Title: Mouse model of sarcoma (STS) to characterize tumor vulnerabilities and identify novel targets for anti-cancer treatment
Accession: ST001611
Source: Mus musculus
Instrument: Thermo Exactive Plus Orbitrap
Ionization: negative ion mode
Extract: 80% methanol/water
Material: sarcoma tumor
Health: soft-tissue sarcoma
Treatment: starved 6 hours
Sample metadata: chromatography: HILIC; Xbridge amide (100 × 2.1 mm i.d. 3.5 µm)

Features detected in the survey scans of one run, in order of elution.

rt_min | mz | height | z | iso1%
7.91 | 283.105 | 5.8e4 | - | -
7.91 | 587.980 | 5.2e4 | - | -
7.91 | 627.142 | 4.7e4 | - | -
7.91 | 200.054 | 4.5e4 | - | -
7.91 | 480.112 | 4.2e4 | - | -
7.93 | 439.086 | 3.4e5 | 1 | 15
7.93 | 487.178 | 3.1e5 | - | -
7.93 | 614.105 | 2.0e5 | - | -
7.93 | 401.130 | 1.9e5 | - | -
7.93 | 346.138 | 1.8e5 | - | -
7.93 | 189.088 | 1.5e5 | - | -
7.93 | 427.074 | 1.2e5 | - | -
7.93 | 164.039 | 9.7e4 | - | -
7.93 | 550.026 | 9.3e4 | - | -
7.93 | 508.191 | 9.3e4 | - | -
7.93 | 298.113 | 9.1e4 | - | -
7.93 | 286.102 | 8.3e4 | - | -
7.93 | 185.112 | 5.6e4 | - | -
7.93 | 427.056 | 4.2e4 | - | -
7.93 | 325.029 | 3.9e4 | - | -
7.93 | 337.055 | 3.4e4 | - | -
7.93 | 123.902 | 3.0e4 | - | -
7.93 | 158.127 | 2.9e4 | - | -
7.95 | 101.072 | 3.0e5 | - | -
7.95 | 291.131 | 2.8e5 | - | -
7.95 | 332.104 | 2.5e5 | 1 | 6
7.95 | 329.087 | 2.1e5 | - | -
7.95 | 604.143 | 2.0e5 | 1 | 23
7.95 | 175.072 | 1.8e5 | - | -
7.95 | 216.099 | 1.7e5 | - | -
7.95 | 428.110 | 1.6e5 | - | -
7.95 | 303.051 | 1.5e5 | - | -
7.95 | 381.110 | 1.4e5 | - | -
7.95 | 280.995 | 1.4e5 | - | -
7.95 | 522.123 | 1.2e5 | - | -
7.95 | 533.149 | 1.1e5 | - | -
7.95 | 226.049 | 1.1e5 | - | -
7.95 | 336.510 | 1.0e5 | - | -
7.95 | 227.053 | 1.0e5 | - | -
7.95 | 257.043 | 8.0e4 | - | -
7.95 | 373.122 | 7.7e4 | - | -
7.95 | 183.018 | 7.5e4 | - | -
7.95 | 106.017 | 7.2e4 | - | -
7.95 | 339.058 | 6.9e4 | - | -
7.95 | 411.078 | 6.1e4 | - | -
7.95 | 203.104 | 6.1e4 | - | -
7.95 | 345.144 | 5.6e4 | - | -
7.95 | 474.031 | 5.6e4 | - | -
7.95 | 389.099 | 5.5e4 | - | -
7.95 | 292.072 | 5.1e4 | - | -
7.95 | 683.128 | 4.9e4 | - | -
7.95 | 244.036 | 2.2e4 | - | -
7.97 | 289.115 | 1.1e5 | - | -
7.97 | 287.074 | 9.8e4 | - | -
7.97 | 329.078 | 4.5e4 | - | -
7.97 | 142.039 | 4.0e4 | - | -
7.97 | 201.020 | 1.5e4 | - | -
7.99 | 495.091 | 1.5e5 | - | -
7.99 | 188.104 | 1.2e5 | - | -
7.99 | 353.204 | 7.8e4 | - | -
7.99 | 191.011 | 6.9e4 | - | -
7.99 | 288.060 | 5.7e4 | - | -
7.99 | 154.027 | 4.8e4 | - | -
7.99 | 144.045 | 4.3e4 | - | -
7.99 | 230.078 | 3.3e4 | - | -
7.99 | 251.079 | 3.2e4 | - | -
8.01 | 388.149 | 3.6e5 | - | -
8.01 | 308.063 | 2.1e5 | - | -
8.01 | 382.100 | 2.0e5 | - | -
8.01 | 152.996 | 1.9e5 | - | -
8.01 | 223.994 | 1.6e5 | - | -
8.01 | 202.012 | 1.2e5 | - | -
8.01 | 569.129 | 1.1e5 | - | -
8.01 | 299.097 | 8.5e4 | - | -
8.01 | 640.142 | 8.1e4 | - | -
8.01 | 400.042 | 7.2e4 | - | -
8.01 | 386.062 | 6.7e4 | - | -
8.01 | 145.098 | 4.9e4 | - | -
8.01 | 334.126 | 3.7e4 | - | -
8.01 | 215.010 | 3.7e4 | - | -
8.01 | 201.088 | 3.1e4 | - | -
8.01 | 818.595 | 3.0e4 | - | -
8.01 | 335.062 | 2.4e4 | - | -
8.01 | 150.042 | 2.4e4 | - | -
8.01 | 236.957 | 2.3e4 | - | -
8.01 | 240.000 | 2.2e4 | - | -
8.03 | 429.105 | 3.6e5 | - | -
8.03 | 114.020 | 3.3e5 | 1 | 4
8.03 | 474.078 | 2.8e5 | - | -
8.03 | 334.008 | 2.4e5 | - | -
8.03 | 281.031 | 2.1e5 | - | -
8.03 | 296.052 | 1.7e5 | - | -
8.03 | 383.115 | 1.6e5 | - | -
8.03 | 219.978 | 1.6e5 | - | -
8.03 | 431.192 | 1.4e5 | - | -
8.03 | 215.046 | 1.2e5 | - | -
8.03 | 229.023 | 1.2e5 | - | -
8.03 | 111.020 | 1.1e5 | - | -
8.03 | 186.038 | 9.9e4 | - | -
8.03 | 377.050 | 9.6e4 | - | -
8.03 | 341.073 | 9.1e4 | - | -
8.03 | 562.097 | 8.5e4 | - | -
8.03 | 267.036 | 7.1e4 | - | -
8.03 | 231.060 | 6.9e4 | - | -
8.03 | 186.026 | 5.3e4 | - | -
8.03 | 148.061 | 4.8e4 | - | -
8.03 | 262.024 | 4.7e4 | - | -
8.03 | 296.040 | 4.6e4 | - | -
8.03 | 403.195 | 4.3e4 | - | -
8.03 | 488.059 | 4.2e4 | - | -
8.03 | 303.013 | 4.0e4 | - | -
8.03 | 561.113 | 3.3e4 | - | -
8.03 | 349.982 | 3.0e4 | - | -
8.03 | 132.043 | 2.9e4 | - | -
8.03 | 275.945 | 2.9e4 | - | -
8.03 | 242.114 | 2.8e4 | - | -
8.03 | 202.003 | 2.7e4 | - | -
8.03 | 372.038 | 2.7e4 | - | -
8.03 | 172.143 | 2.7e4 | - | -
8.03 | 182.022 | 2.6e4 | - | -
8.03 | 245.054 | 2.5e4 | - | -
8.03 | 116.007 | 2.2e4 | - | -
8.05 | 387.118 | 2.2e5 | - | -
8.05 | 389.144 | 1.9e5 | - | -
8.05 | 202.083 | 1.7e5 | - | -
8.05 | 161.057 | 1.5e5 | - | -
8.05 | 236.031 | 1.5e5 | - | -
8.05 | 259.971 | 1.4e5 | - | -
8.05 | 251.005 | 8.5e4 | - | -
8.05 | 142.016 | 7.7e4 | - | -
8.05 | 415.220 | 7.4e4 | - | -
8.05 | 342.140 | 5.8e4 | - | -
8.05 | 213.049 | 5.2e4 | - | -
8.05 | 141.009 | 4.0e4 | - | -
8.05 | 298.001 | 3.5e4 | - | -
8.05 | 200.033 | 3.4e4 | - | -
8.05 | 558.217 | 3.2e4 | - | -
8.05 | 284.268 | 2.9e4 | - | -
8.05 | 135.031 | 2.4e4 | - | -
8.05 | 265.075 | 2.2e4 | - | -
8.05 | 101.061 | 1.8e4 | - | -
8.05 | 146.082 | 1.8e4 | - | -
8.05 | 487.075 | 1.8e4 | - | -
8.05 | 113.049 | 1.5e4 | - | -
8.07 | 218.140 | 2.3e5 | 1 | 12
8.07 | 294.047 | 1.4e5 | - | -
8.07 | 144.103 | 1.4e5 | - | -
8.07 | 157.062 | 1.0e5 | - | -
8.07 | 256.091 | 9.1e4 | - | -
8.07 | 556.166 | 9.1e4 | - | -
8.07 | 217.989 | 8.9e4 | - | -
8.07 | 162.077 | 7.4e4 | - | -
8.07 | 132.080 | 7.2e4 | - | -
8.07 | 349.184 | 6.7e4 | - | -
8.07 | 175.086 | 6.6e4 | - | -
8.07 | 236.948 | 4.7e4 | - | -
8.07 | 299.138 | 4.5e4 | - | -
8.07 | 337.091 | 3.7e4 | - | -
8.07 | 133.087 | 3.4e4 | - | -
8.07 | 447.063 | 3.3e4 | - | -
8.07 | 282.023 | 3.0e4 | - | -
8.07 | 446.152 | 2.8e4 | - | -
8.07 | 332.078 | 2.5e4 | - | -
8.07 | 227.115 | 2.4e4 | - | -
8.07 | 158.082 | 2.0e4 | - | -
8.07 | 481.092 | 1.5e4 | - | -
8.07 | 220.971 | 1.5e4 | - | -
8.07 | 819.598 | 1.4e4 | - | -
8.09 | 222.015 | 1.4e5 | - | -
8.09 | 196.070 | 1.1e5 | - | -
8.09 | 126.030 | 7.6e4 | - | -
8.09 | 441.103 | 6.4e4 | - | -
8.09 | 158.119 | 4.5e4 | - | -
8.09 | 516.205 | 4.4e4 | - | -
8.09 | 324.124 | 4.4e4 | - | -
8.09 | 153.028 | 4.3e4 | - | -
8.09 | 140.016 | 3.9e4 | - | -
8.09 | 473.163 | 2.9e4 | - | -
8.09 | 115.040 | 2.7e4 | - | -
8.09 | 357.948 | 2.6e4 | - | -
8.09 | 228.099 | 2.2e4 | - | -
8.09 | 222.003 | 1.9e4 | - | -
8.09 | 176.944 | 1.8e4 | - | -
8.09 | 213.037 | 1.7e4 | - | -
8.09 | 258.109 | 1.3e4 | - | -
8.09 | 150.002 | 1.0e4 | - | -
8.11 | 255.075 | 2.5e5 | 1 | 12
8.11 | 221.067 | 1.4e5 | - | -
8.11 | 401.131 | 1.1e5 | - | -
8.11 | 482.128 | 9.8e4 | 1 | 23
8.11 | 399.200 | 5.6e4 | - | -
8.11 | 342.113 | 3.8e4 | - | -
8.11 | 161.994 | 2.6e4 | - | -
8.11 | 320.129 | 2.1e4 | - | -
8.11 | 601.140 | 2.0e4 | - | -
8.11 | 281.088 | 1.6e4 | - | -
8.11 | 448.004 | 1.5e4 | - | -
8.13 | 122.969 | 1.4e5 | - | -
8.13 | 466.124 | 2.6e4 | - | -
8.13 | 155.002 | 2.4e4 | - | -
8.13 | 209.030 | 1.2e4 | - | -
8.15 | 439.086 | 3.3e5 | - | -
8.15 | 188.068 | 1.3e5 | - | -
8.15 | 356.579 | 4.5e4 | - | -
8.15 | 258.038 | 3.6e4 | - | -
8.15 | 254.913 | 2.9e4 | - | -
8.15 | 513.122 | 2.5e4 | - | -
8.15 | 236.903 | 1.8e4 | - | -
8.15 | 421.005 | 1.8e4 | - | -
8.15 | 202.939 | 1.6e4 | - | -
8.17 | 367.065 | 6.9e4 | - | -
8.17 | 244.094 | 3.5e4 | - | -
8.17 | 208.083 | 2.6e4 | - | -
8.17 | 328.128 | 2.5e4 | - | -
8.17 | 247.043 | 1.9e4 | - | -
8.17 | 375.002 | 1.8e4 | - | -
8.17 | 198.089 | 1.7e4 | - | -
8.17 | 204.099 | 1.6e4 | - | -
8.19 | 299.015 | 3.5e5 | 1 | 7
8.19 | 159.030 | 3.2e5 | - | -
8.19 | 117.019 | 3.1e5 | - | -
8.19 | 221.012 | 2.9e5 | - | -
8.19 | 154.975 | 2.7e5 | - | -
8.19 | 283.141 | 2.7e5 | 1 | 10
8.19 | 362.122 | 2.7e5 | 1 | 12
8.19 | 215.033 | 2.3e5 | - | -
8.19 | 241.060 | 2.3e5 | 1 | 9
8.19 | 175.025 | 1.9e5 | - | -
8.19 | 177.041 | 1.8e5 | - | -
8.19 | 127.051 | 1.7e5 | - | -
8.19 | 130.062 | 1.7e5 | - | -
8.19 | 138.980 | 1.6e5 | - | -
8.19 | 129.019 | 1.6e5 | - | -
8.19 | 261.047 | 1.6e5 | - | -
8.19 | 252.039 | 1.5e5 | - | -
8.19 | 113.024 | 1.5e5 | - | -
8.19 | 267.072 | 1.4e5 | - | -
8.19 | 321.068 | 1.4e5 | 1 | 22
8.19 | 366.109 | 1.3e5 | - | -
8.19 | 227.054 | 1.3e5 | - | -
8.19 | 143.035 | 1.2e5 | - | -
8.19 | 337.046 | 1.2e5 | - | -
8.19 | 311.110 | 1.1e5 | - | -
8.19 | 342.057 | 1.1e5 | 1 | 21
8.19 | 217.030 | 9.9e4 | - | -
8.19 | 101.024 | 9.8e4 | - | -
8.19 | 325.125 | 9.5e4 | - | -
8.19 | 348.141 | 8.1e4 | - | -
8.19 | 407.118 | 8.0e4 | - | -
8.19 | 341.147 | 7.3e4 | - | -
8.19 | 310.126 | 6.9e4 | - | -
8.19 | 217.012 | 6.7e4 | - | -
8.19 | 314.076 | 6.6e4 | - | -
8.19 | 155.010 | 6.5e4 | - | -
8.19 | 271.105 | 6.1e4 | - | -
8.19 | 323.092 | 5.3e4 | - | -
8.19 | 254.088 | 5.2e4 | - | -
8.19 | 126.905 | 5.1e4 | - | -
8.19 | 246.950 | 5.1e4 | - | -
8.19 | 196.895 | 5.1e4 | - | -
8.19 | 145.098 | 5.0e4 | - | -
8.19 | 175.072 | 5.0e4 | - | -
8.19 | 281.070 | 4.7e4 | - | -
8.19 | 289.116 | 4.5e4 | - | -
8.19 | 263.038 | 4.5e4 | - | -
8.19 | 272.100 | 4.5e4 | - | -
8.19 | 284.099 | 4.4e4 | - | -
8.19 | 187.072 | 4.0e4 | - | -
8.19 | 123.009 | 4.0e4 | - | -
8.19 | 219.036 | 3.9e4 | - | -
8.19 | 442.089 | 3.9e4 | - | -
8.19 | 324.032 | 3.8e4 | - | -
8.19 | 313.129 | 3.8e4 | - | -
8.19 | 285.019 | 3.8e4 | - | -
8.19 | 314.989 | 3.6e4 | - | -
8.19 | 235.014 | 3.6e4 | - | -
8.19 | 175.947 | 3.3e4 | - | -
8.19 | 378.013 | 3.1e4 | - | -
8.19 | 281.052 | 2.9e4 | - | -
8.19 | 203.067 | 2.8e4 | - | -
8.19 | 338.067 | 2.6e4 | - | -
8.19 | 444.126 | 2.5e4 | - | -
8.19 | 287.101 | 2.4e4 | - | -
8.19 | 205.052 | 2.2e4 | - | -
8.19 | 258.171 | 2.2e4 | - | -
8.19 | 467.229 | 2.1e4 | - | -
8.19 | 166.975 | 2.0e4 | - | -
8.19 | 157.994 | 1.8e4 | - | -
8.19 | 381.118 | 1.2e4 | - | -
8.19 | 152.002 | 1.0e4 | - | -
8.21 | 126.003 | 8.5e4 | - | -
8.21 | 155.059 | 5.6e4 | - | -
8.21 | 219.048 | 5.3e4 | - | -
8.21 | 286.188 | 5.1e4 | - | -
8.21 | 178.072 | 4.9e4 | - | -
8.21 | 334.126 | 4.4e4 | - | -
8.21 | 202.029 | 4.0e4 | - | -
8.21 | 281.005 | 3.6e4 | - | -
8.21 | 530.105 | 3.2e4 | - | -
8.21 | 245.028 | 3.0e4 | - | -
8.21 | 207.048 | 2.8e4 | - | -
8.21 | 183.027 | 2.7e4 | - | -
8.21 | 236.065 | 2.6e4 | - | -
8.21 | 278.981 | 2.6e4 | - | -
8.21 | 145.014 | 2.6e4 | - | -
8.21 | 136.052 | 2.5e4 | - | -
8.21 | 230.022 | 1.9e4 | - | -
8.21 | 354.062 | 1.9e4 | - | -
8.21 | 167.983 | 1.8e4 | - | -
8.21 | 172.073 | 1.7e4 | - | -
8.21 | 243.077 | 1.7e4 | - | -
8.21 | 142.999 | 1.6e4 | - | -
8.21 | 482.081 | 1.6e4 | - | -
8.21 | 234.158 | 1.5e4 | - | -
8.23 | 211.084 | 2.5e5 | - | -
8.23 | 122.985 | 2.1e5 | - | -
8.23 | 219.175 | 9.2e4 | - | -
8.23 | 178.960 | 7.7e4 | - | -
8.23 | 366.063 | 7.0e4 | - | -
8.23 | 362.086 | 5.0e4 | - | -
8.23 | 300.120 | 4.2e4 | - | -
8.23 | 357.142 | 3.5e4 | - | -
8.23 | 220.996 | 3.3e4 | - | -
8.23 | 395.134 | 2.9e4 | - | -
8.23 | 202.988 | 2.9e4 | - | -
8.23 | 421.055 | 2.0e4 | - | -
8.23 | 295.081 | 2.0e4 | - | -
8.23 | 131.035 | 1.9e4 | - | -
8.23 | 327.181 | 1.5e4 | - | -
8.23 | 175.061 | 1.3e4 | - | -
8.23 | 293.176 | 1.3e4 | - | -
8.23 | 241.018 | 1.2e4 | - | -
8.23 | 466.999 | 1.1e4 | - | -
8.23 | 163.008 | 9.6e3 | - | -
8.25 | 405.092 | 9.6e4 | - | -
8.25 | 255.110 | 4.5e4 | - | -
8.25 | 296.137 | 3.9e4 | - | -
8.25 | 572.306 | 3.8e4 | - | -
8.25 | 152.012 | 3.4e4 | - | -
8.25 | 284.125 | 3.2e4 | - | -
8.25 | 337.129 | 3.2e4 | - | -
8.25 | 425.146 | 2.8e4 | - | -
8.25 | 127.001 | 2.3e4 | - | -
8.25 | 227.005 | 2.0e4 | - | -
8.25 | 219.007 | 1.7e4 | - | -
8.25 | 140.006 | 1.5e4 | - | -
8.25 | 419.108 | 1.5e4 | - | -
8.25 | 158.989 | 1.4e4 | - | -
8.25 | 123.902 | 1.2e4 | - | -
8.25 | 201.088 | 1.2e4 | - | -
8.25 | 110.036 | 1.1e4 | - | -
8.25 | 220.971 | 1.1e4 | - | -
8.25 | 109.041 | 8.6e3 | - | -
8.28 | 244.059 | 2.7e5 | 1 | 8
8.28 | 321.131 | 1.8e5 | 1 | 11
8.28 | 250.093 | 1.6e5 | - | -
8.28 | 228.064 | 1.1e5 | - | -
8.28 | 236.078 | 9.4e4 | - | -
8.28 | 176.984 | 6.4e4 | - | -
8.28 | 176.044 | 6.1e4 | - | -
8.28 | 278.047 | 5.9e4 | - | -
8.28 | 236.992 | 5.3e4 | - | -
8.28 | 161.010 | 5.1e4 | - | -
8.28 | 213.099 | 5.1e4 | - | -
8.28 | 172.958 | 4.5e4 | - | -
8.28 | 194.938 | 4.4e4 | - | -
8.28 | 257.090 | 3.9e4 | - | -
8.28 | 416.022 | 3.2e4 | - | -
8.28 | 147.041 | 3.1e4 | - | -
8.28 | 259.105 | 3.0e4 | - | -
8.28 | 187.010 | 2.7e4 | - | -
8.28 | 274.021 | 2.6e4 | - | -
8.28 | 423.030 | 1.6e4 | - | -
8.28 | 503.162 | 1.6e4 | - | -
8.28 | 169.040 | 1.6e4 | - | -
8.28 | 122.025 | 1.2e4 | - | -
8.28 | 399.995 | 1.2e4 | - | -
8.28 | 116.007 | 1.1e4 | - | -
8.28 | 587.980 | 1.1e4 | - | -
8.28 | 142.051 | 8.9e3 | - | -
8.30 | 132.982 | 8.2e4 | - | -
8.30 | 493.167 | 4.8e4 | - | -
8.30 | 302.147 | 4.7e4 | - | -
8.30 | 178.945 | 4.2e4 | - | -
8.30 | 392.073 | 3.2e4 | - | -
8.30 | 203.030 | 2.8e4 | - | -
8.30 | 160.016 | 2.6e4 | - | -
8.30 | 433.147 | 2.5e4 | - | -
8.30 | 180.941 | 2.5e4 | - | -
8.30 | 117.004 | 2.4e4 | - | -
8.30 | 134.973 | 2.1e4 | - | -
8.30 | 118.951 | 2.0e4 | - | -
8.30 | 239.017 | 2.0e4 | - | -
8.30 | 143.021 | 1.8e4 | - | -
8.30 | 232.975 | 1.7e4 | - | -
8.30 | 196.929 | 1.7e4 | - | -
8.30 | 154.947 | 1.6e4 | - | -
8.30 | 152.927 | 1.5e4 | - | -
8.30 | 252.970 | 1.5e4 | - | -
8.30 | 171.066 | 1.4e4 | - | -
